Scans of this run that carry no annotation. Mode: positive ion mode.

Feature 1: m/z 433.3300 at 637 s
321.119 : 11; 377.106 : 28; 378.125 : 3; 379.336 : 20; 388.248 : 9; 397.340 : 68; 415.348 : 100; 416.277 : 4

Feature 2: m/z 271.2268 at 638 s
137.111 : 3; 187.110 : 4; 199.206 : 3; 211.078 : 11; 213.070 : 6; 215.167 : 5; 225.094 : 12; 229.154 : 5; 235.237 : 13; 239.154 : 3; 243.247 : 10; 253.175 : 100; 254.279 : 9

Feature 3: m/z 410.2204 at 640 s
105.103 : 4; 209.232 : 7; 263.214 : 6; 279.986 : 7; 291.246 : 5; 308.267 : 4; 309.241 : 10; 326.266 : 5; 332.258 : 51; 333.363 : 4; 336.382 : 4; 347.225 : 8; 349.166 : 7; 350.322 : 9; 352.288 : 10; 357.361 : 4; 364.319 : 4; 368.122 : 6; 374.396 : 14; 375.354 : 12; 376.420 : 7; 377.217 : 8; 378.163 : 97; 379.392 : 5; 380.330 : 4; 382.279 : 5; 392.315 : 100; 393.357 : 52

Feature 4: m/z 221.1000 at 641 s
118.101 : 5; 121.140 : 7; 135.065 : 6; 143.093 : 23; 151.002 : 4; 160.138 : 3; 161.156 : 14; 165.177 : 25; 177.157 : 4; 179.199 : 13; 193.198 : 21; 203.183 : 100

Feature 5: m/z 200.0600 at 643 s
116.119 : 4; 139.181 : 22; 140.106 : 20; 153.156 : 3; 154.152 : 11; 158.110 : 100; 158.995 : 8; 164.091 : 3; 181.228 : 6; 182.145 : 28; 183.147 : 7

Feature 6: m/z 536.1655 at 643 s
149.023 : 4; 149.045 : 50; 167.056 : 17; 221.084 : 10; 223.064 : 9; 239.095 : 8; 281.051 : 56; 299.062 : 100; 326.966 : 4; 341.018 : 8; 344.977 : 20; 359.029 : 16; 415.037 : 45

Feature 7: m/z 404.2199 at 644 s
105.034 : 13; 251.161 : 6; 292.202 : 28; 302.187 : 11; 320.197 : 5; 333.242 : 3; 376.260 : 100

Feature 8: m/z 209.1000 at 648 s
91.070 : 4; 97.123 : 5; 115.076 : 45; 123.103 : 5; 125.116 : 10; 129.056 : 6; 130.983 : 34; 135.136 : 10; 137.114 : 3; 148.977 : 4; 151.134 : 13; 153.160 : 14; 163.202 : 5; 167.042 : 9; 167.966 : 5; 181.089 : 30; 191.143 : 100

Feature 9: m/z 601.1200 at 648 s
102.852 : 4; 216.122 : 5; 239.212 : 4; 259.766 : 3; 291.223 : 4; 398.389 : 4; 412.958 : 4; 419.779 : 4; 495.145 : 4; 530.275 : 4; 575.087 : 10; 601.123 : 100

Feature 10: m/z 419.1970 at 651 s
117.088 : 7; 127.100 : 12; 193.083 : 9; 221.074 : 10; 245.097 : 6; 249.122 : 6; 271.210 : 5; 275.167 : 16; 293.178 : 9; 297.276 : 13; 301.149 : 18; 307.089 : 5; 317.232 : 8; 341.373 : 5; 345.249 : 9; 359.322 : 11; 361.146 : 9; 363.193 : 5; 373.343 : 11; 374.217 : 11; 377.224 : 5; 383.355 : 8; 384.203 : 8; 387.234 : 11; 388.224 : 6; 391.303 : 8; 401.168 : 100; 402.293 : 75

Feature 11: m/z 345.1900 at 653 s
105.034 : 100; 106.037 : 59; 107.037 : 5; 107.041 : 7; 226.216 : 4

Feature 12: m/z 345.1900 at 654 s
105.028 : 27; 106.078 : 17; 107.139 : 5; 203.233 : 4; 207.129 : 16; 221.237 : 4; 222.159 : 8; 223.197 : 33; 224.112 : 49; 225.121 : 70; 241.296 : 7; 242.280 : 4; 271.236 : 4; 275.339 : 3; 283.276 : 4; 287.255 : 7; 289.223 : 8; 299.269 : 4; 309.315 : 6; 317.261 : 4; 327.239 : 100; 328.158 : 9

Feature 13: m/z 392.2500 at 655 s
308.197 : 100; 374.244 : 50; 392.255 : 53

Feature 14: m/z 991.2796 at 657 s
315.160 : 31; 383.200 : 33; 415.044 : 35; 471.499 : 23; 535.570 : 26; 555.273 : 24; 599.460 : 62; 600.388 : 44; 605.598 : 48; 623.530 : 34; 633.347 : 32; 647.411 : 26; 669.731 : 27; 671.397 : 26; 707.186 : 27; 733.842 : 30; 747.590 : 34; 800.181 : 34; 821.491 : 40; 831.864 : 26; 902.653 : 73; 926.733 : 42; 947.325 : 61; 948.743 : 30; 956.660 : 42; 972.994 : 63; 973.847 : 100; 974.479 : 28

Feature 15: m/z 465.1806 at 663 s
331.186 : 4; 387.229 : 66; 387.871 : 3; 392.402 : 4; 409.158 : 22; 433.220 : 100

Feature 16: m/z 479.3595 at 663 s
102.128 : 29; 103.131 : 9; 228.080 : 4; 232.849 : 4; 235.128 : 5; 259.731 : 4; 308.197 : 65; 331.131 : 15; 334.005 : 3; 368.176 : 4; 374.244 : 30; 377.091 : 6; 387.193 : 6; 392.254 : 100; 395.242 : 8; 423.132 : 7; 426.007 : 4; 433.157 : 19; 469.897 : 4

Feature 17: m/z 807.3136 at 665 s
237.221 : 14; 313.233 : 11; 375.272 : 20; 415.238 : 63; 415.849 : 10; 470.896 : 15; 479.393 : 17; 503.481 : 13; 575.462 : 10; 591.240 : 15; 599.253 : 13; 622.687 : 53; 627.368 : 11; 689.548 : 15; 691.341 : 12; 709.640 : 21; 720.536 : 69; 722.440 : 20; 731.869 : 24; 747.576 : 39; 748.475 : 13; 753.488 : 19; 756.639 : 13; 763.393 : 13; 764.266 : 23; 771.457 : 30; 789.699 : 100; 790.871 : 28

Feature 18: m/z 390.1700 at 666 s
223.173 : 4; 288.244 : 7; 289.181 : 14; 306.211 : 90; 307.209 : 14; 325.205 : 14; 329.242 : 4; 333.198 : 5; 334.234 : 6; 345.269 : 4; 355.232 : 7; 362.202 : 6; 372.166 : 100; 373.192 : 15

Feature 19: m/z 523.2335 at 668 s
132.157 : 6; 421.315 : 43; 465.274 : 100; 466.300 : 5; 487.368 : 4; 504.702 : 6; 505.455 : 23

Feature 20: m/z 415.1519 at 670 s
119.039 : 21; 142.006 : 9; 142.999 : 10; 156.056 : 15; 247.055 : 15; 261.101 : 17; 279.104 : 100; 293.132 : 10; 295.118 : 9; 359.158 : 5; 397.309 : 15

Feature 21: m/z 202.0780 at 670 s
114.052 : 4; 121.134 : 11; 142.116 : 60; 144.141 : 4; 145.143 : 10; 156.166 : 18; 157.133 : 3; 160.186 : 26; 161.026 : 7; 182.065 : 7; 185.085 : 100; 200.237 : 25

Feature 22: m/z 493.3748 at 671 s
102.136 : 51; 381.334 : 6; 392.298 : 100; 393.266 : 9; 394.356 : 6; 433.327 : 6; 435.290 : 5; 451.310 : 5; 475.270 : 12; 476.322 : 7

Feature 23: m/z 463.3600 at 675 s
147.117 : 7; 177.031 : 3; 275.008 : 38; 351.039 : 42; 376.259 : 6; 407.102 : 100

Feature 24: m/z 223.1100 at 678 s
104.998 : 37; 129.110 : 4; 145.001 : 42; 163.150 : 4; 167.176 : 4; 177.082 : 5; 195.098 : 8; 205.066 : 100

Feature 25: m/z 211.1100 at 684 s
91.081 : 33; 105.089 : 58; 109.131 : 4; 127.166 : 5; 133.021 : 41; 151.125 : 5; 165.139 : 15; 193.129 : 100; 193.874 : 5

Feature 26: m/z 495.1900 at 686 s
369.241 : 15; 439.189 : 100; 439.859 : 4; 477.375 : 5

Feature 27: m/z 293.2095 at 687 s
123.151 : 8; 131.146 : 3; 149.119 : 5; 156.059 : 11; 171.168 : 3; 177.179 : 3; 195.217 : 7; 209.066 : 7; 215.196 : 8; 217.150 : 5; 219.271 : 7; 223.110 : 6; 233.154 : 9; 235.253 : 5; 237.098 : 13; 247.199 : 10; 251.242 : 5; 257.214 : 12; 258.026 : 4; 261.201 : 9; 275.213 : 100; 276.114 : 8; 293.212 : 72

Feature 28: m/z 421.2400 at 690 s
319.209 : 100; 337.216 : 16; 367.393 : 5; 368.393 : 4; 375.331 : 7; 376.331 : 34; 403.326 : 4; 404.350 : 4

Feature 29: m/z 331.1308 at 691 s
83.037 : 9; 101.025 : 4; 149.165 : 3; 174.995 : 49; 181.085 : 6; 209.107 : 6; 211.069 : 4; 227.081 : 7; 231.069 : 38; 253.041 : 3; 255.008 : 4; 271.191 : 4; 275.064 : 100; 285.228 : 4; 295.269 : 3; 313.177 : 28; 314.261 : 4

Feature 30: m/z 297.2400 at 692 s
99.082 : 45; 123.122 : 5; 140.127 : 33; 155.116 : 22; 165.107 : 5; 224.159 : 5; 233.207 : 9; 251.173 : 6; 261.189 : 9; 279.225 : 100

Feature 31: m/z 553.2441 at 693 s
144.123 : 6; 223.124 : 4; 309.161 : 4; 327.257 : 5; 385.386 : 4; 392.292 : 28; 433.448 : 6; 435.248 : 3; 466.422 : 4; 477.230 : 7; 491.315 : 5; 493.306 : 31; 494.451 : 5; 495.266 : 100; 507.517 : 5; 517.372 : 6; 518.374 : 3; 535.351 : 58; 536.323 : 19

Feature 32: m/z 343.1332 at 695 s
105.023 : 43; 209.137 : 3; 221.099 : 24; 223.078 : 100; 325.200 : 8

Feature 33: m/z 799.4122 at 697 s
207.967 : 16; 405.198 : 17; 409.381 : 29; 483.314 : 21; 497.422 : 18; 511.266 : 32; 592.803 : 39; 597.283 : 15; 636.663 : 18; 642.555 : 14; 651.458 : 25; 659.284 : 16; 669.586 : 52; 680.502 : 17; 701.659 : 53; 710.486 : 21; 712.898 : 17; 739.399 : 27; 741.409 : 64; 755.550 : 16; 757.634 : 14; 763.674 : 27; 764.604 : 18; 765.663 : 14; 767.748 : 29; 777.953 : 16; 781.569 : 100; 782.516 : 31

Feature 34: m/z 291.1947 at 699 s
149.167 : 7; 151.167 : 5; 169.119 : 7; 175.129 : 7; 190.028 : 23; 193.247 : 5; 199.125 : 3; 203.238 : 4; 207.143 : 30; 208.259 : 3; 213.174 : 6; 217.197 : 7; 219.140 : 3; 221.216 : 6; 228.210 : 4; 231.212 : 5; 233.258 : 12; 234.168 : 8; 235.128 : 11; 245.284 : 10; 247.274 : 3; 249.217 : 10; 255.250 : 8; 263.326 : 10; 273.303 : 100; 274.245 : 27

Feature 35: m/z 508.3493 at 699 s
116.107 : 100; 116.144 : 16; 117.111 : 20; 131.062 : 8; 175.948 : 18; 262.741 : 6; 286.077 : 7; 308.196 : 19; 309.203 : 15; 319.379 : 7; 345.012 : 9; 358.209 : 6; 366.391 : 6; 375.249 : 17; 379.062 : 8; 392.255 : 9; 393.260 : 47; 426.979 : 8; 440.056 : 7; 462.943 : 10; 489.954 : 15; 490.947 : 35

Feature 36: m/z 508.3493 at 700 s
116.069 : 7; 283.316 : 3; 319.301 : 3; 392.340 : 35; 393.295 : 100; 396.302 : 4; 406.298 : 3; 421.354 : 13; 423.255 : 9; 426.860 : 3; 445.226 : 7; 446.369 : 3; 448.240 : 14; 449.335 : 7; 450.323 : 11; 453.278 : 10; 463.329 : 5; 464.225 : 4; 473.338 : 8; 489.779 : 10; 490.440 : 38; 491.261 : 18; 499.777 : 6

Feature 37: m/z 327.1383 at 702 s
105.043 : 100; 205.114 : 52; 207.214 : 11; 223.143 : 8; 249.160 : 4; 253.274 : 3; 309.194 : 51

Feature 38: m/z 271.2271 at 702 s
91.054 : 31; 103.057 : 20; 105.034 : 28; 106.881 : 26; 111.043 : 39; 125.885 : 25; 151.109 : 22; 167.105 : 42; 167.983 : 19; 243.119 : 24; 243.174 : 100; 244.126 : 24; 253.160 : 45; 271.230 : 74

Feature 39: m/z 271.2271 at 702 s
161.096 : 4; 197.187 : 4; 211.148 : 4; 213.114 : 4; 215.108 : 5; 217.195 : 3; 225.111 : 5; 229.121 : 4; 235.230 : 17; 243.095 : 6; 253.149 : 100; 254.166 : 11

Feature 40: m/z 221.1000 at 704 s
91.100 : 4; 105.093 : 9; 119.156 : 3; 137.076 : 5; 143.110 : 23; 161.189 : 5; 163.181 : 12; 165.108 : 100; 179.148 : 14; 193.154 : 51; 203.167 : 43

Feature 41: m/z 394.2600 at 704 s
207.114 : 4; 208.117 : 5; 308.197 : 16; 309.200 : 46; 310.203 : 100; 376.250 : 59; 394.262 : 27

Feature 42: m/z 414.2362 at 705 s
195.069 : 6; 255.208 : 13; 278.169 : 6; 293.296 : 11; 294.242 : 8; 295.241 : 7; 308.334 : 6; 310.269 : 7; 325.361 : 7; 336.384 : 7; 337.315 : 11; 353.313 : 11; 354.244 : 14; 355.262 : 15; 356.156 : 22; 357.313 : 6; 367.254 : 7; 368.369 : 10; 369.268 : 19; 370.087 : 10; 372.315 : 8; 378.289 : 10; 379.314 : 23; 382.413 : 10; 385.318 : 8; 395.387 : 34; 396.303 : 100; 397.270 : 88

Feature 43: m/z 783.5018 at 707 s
179.039 : 15; 208.133 : 21; 308.280 : 13; 363.370 : 10; 392.392 : 100; 442.367 : 12; 481.506 : 16; 483.687 : 17; 501.441 : 12; 513.449 : 11; 599.567 : 11; 605.954 : 11; 627.734 : 12; 643.564 : 12; 653.603 : 26; 680.527 : 14; 685.711 : 13; 686.708 : 12; 699.629 : 9; 707.072 : 14; 723.544 : 46; 724.635 : 14; 725.781 : 19; 747.477 : 21; 748.680 : 25; 765.367 : 56; 766.488 : 65; 774.173 : 14

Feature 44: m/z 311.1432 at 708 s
79.082 : 4; 105.028 : 7; 107.032 : 39; 138.063 : 6; 143.124 : 4; 169.107 : 3; 189.155 : 4; 205.092 : 100; 206.011 : 3; 207.175 : 10; 233.094 : 13; 251.212 : 4; 253.122 : 3; 264.216 : 5; 265.159 : 5; 275.288 : 7; 283.148 : 35; 293.190 : 51

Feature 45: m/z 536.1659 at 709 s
149.045 : 47; 167.055 : 15; 221.084 : 9; 223.064 : 10; 225.043 : 3; 239.095 : 7; 281.051 : 54; 299.062 : 100; 326.966 : 4; 341.018 : 8; 344.976 : 20; 359.028 : 16; 415.037 : 44

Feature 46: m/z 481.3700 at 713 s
340.273 : 3; 351.281 : 4; 389.239 : 4; 392.249 : 21; 393.308 : 68; 394.291 : 100; 421.255 : 13; 422.363 : 5; 423.399 : 13; 424.234 : 3; 425.191 : 3; 435.296 : 13; 445.329 : 5; 462.436 : 4; 463.312 : 42; 464.238 : 5

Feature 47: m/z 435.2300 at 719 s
257.237 : 6; 293.289 : 5; 315.222 : 6; 317.161 : 5; 320.937 : 13; 322.957 : 47; 323.937 : 6; 324.942 : 19; 335.323 : 5; 345.354 : 6; 347.317 : 7; 349.270 : 10; 351.289 : 21; 357.291 : 7; 363.341 : 7; 375.247 : 22; 376.349 : 39; 377.243 : 14; 379.332 : 5; 381.331 : 5; 389.432 : 12; 399.293 : 25; 407.387 : 8; 416.712 : 10; 417.325 : 100; 418.284 : 25; 419.104 : 6; 426.432 : 6

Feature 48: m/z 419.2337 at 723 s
127.147 : 20; 192.194 : 17; 209.200 : 15; 210.256 : 14; 221.135 : 15; 251.205 : 35; 265.223 : 9; 269.255 : 8; 270.122 : 8; 271.264 : 8; 275.250 : 18; 293.242 : 8; 297.253 : 29; 299.256 : 9; 321.140 : 7; 335.353 : 14; 342.312 : 15; 345.333 : 13; 360.399 : 8; 363.296 : 20; 373.347 : 11; 383.348 : 7; 384.381 : 27; 387.378 : 17; 391.330 : 13; 400.688 : 8; 401.300 : 100; 402.310 : 56

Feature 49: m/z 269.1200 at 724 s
151.109 : 6; 209.159 : 4; 211.113 : 3; 213.104 : 4; 223.129 : 11; 233.173 : 11; 251.158 : 100

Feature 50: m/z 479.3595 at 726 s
387.263 : 19; 392.264 : 100; 421.315 : 3; 423.235 : 9; 433.226 : 34; 461.319 : 8

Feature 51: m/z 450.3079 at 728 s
329.984 : 3; 362.345 : 3; 363.400 : 6; 365.311 : 3; 377.356 : 5; 390.355 : 4; 392.291 : 100; 394.244 : 5; 408.383 : 3; 415.405 : 4; 432.309 : 36; 433.261 : 13

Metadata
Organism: Homo sapiens
Instrument: LTQ Orbitrap Velos
Method: lipidomics, positive mode, LC-MS/MS, LTQ Orbitrap Velos
Extract: MPLEx chloroform/methanol, lipid phase
Time: 36 h
Material: primary human airway epithelial cells
Treatment: icMERS-CoV infection
Dataset: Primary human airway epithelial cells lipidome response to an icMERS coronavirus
